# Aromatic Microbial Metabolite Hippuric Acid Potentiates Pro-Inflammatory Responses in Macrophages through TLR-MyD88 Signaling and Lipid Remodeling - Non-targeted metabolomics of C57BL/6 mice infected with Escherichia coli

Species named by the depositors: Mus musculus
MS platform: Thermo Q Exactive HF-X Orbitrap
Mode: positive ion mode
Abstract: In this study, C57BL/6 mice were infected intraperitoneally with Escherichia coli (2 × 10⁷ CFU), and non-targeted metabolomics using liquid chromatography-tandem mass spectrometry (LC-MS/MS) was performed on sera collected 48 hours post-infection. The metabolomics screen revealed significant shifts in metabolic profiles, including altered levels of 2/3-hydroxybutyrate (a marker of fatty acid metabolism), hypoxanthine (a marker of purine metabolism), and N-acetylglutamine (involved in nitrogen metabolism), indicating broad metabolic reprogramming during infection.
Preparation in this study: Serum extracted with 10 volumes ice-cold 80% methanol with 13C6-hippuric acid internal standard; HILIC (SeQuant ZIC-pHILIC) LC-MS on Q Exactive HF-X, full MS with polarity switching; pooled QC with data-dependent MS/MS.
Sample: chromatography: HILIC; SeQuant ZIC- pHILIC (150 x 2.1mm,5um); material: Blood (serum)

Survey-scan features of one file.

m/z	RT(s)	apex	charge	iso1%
264.1599	537	1.2e5	-	-
391.9611	539	7.2e5	-	-
474.8943	539	2.2e5	-	-
352.9098	539	1.7e5	-	-
392.2882	539	1.4e5	-	-
200.1731	539	1.3e5	-	-
232.1913	539	1.3e5	-	-
143.0707	539	1.1e5	-	-
217.1076	540	4.7e6	-	-
172.1337	540	2.4e6	-	-
177.1126	540	1.4e5	-	-
132.0659	540	1.4e5	-	-
314.9834	540	1.1e5	-	-
166.0867	540	1.0e5	-	-
130.1595	541	4.0e6	-	-
97.0288	541	1.1e5	-	-
59.0608	542	3.8e6	-	-
141.1139	542	3.5e6	-	-
127.0757	542	3.7e5	-	-
318.9391	542	2.8e5	-	-
156.9812	542	1.1e5	-	-
61.0400	543	2.0e6	-	-
123.0556	543	1.3e5	-	-
84.0447	543	1.3e5	-	-
538.1634	544	1.5e5	-	-
147.0769	545	1.8e5	-	-
112.0760	545	1.3e5	-	-
265.0242	546	3.9e5	-	-
141.1278	546	1.1e5	-	-
195.1233	548	2.4e6	-	-
80.0497	548	1.1e6	-	-
154.0700	548	5.1e5	-	-
148.0609	548	4.2e5	-	-
212.1136	548	1.5e5	-	-
58.0655	548	1.5e5	-	-
287.0061	548	1.4e5	-	-
327.0785	548	1.3e5	-	-
146.0928	548	1.1e5	-	-
237.1854	548	1.0e5	-	-
144.1023	549	1.4e5	-	-
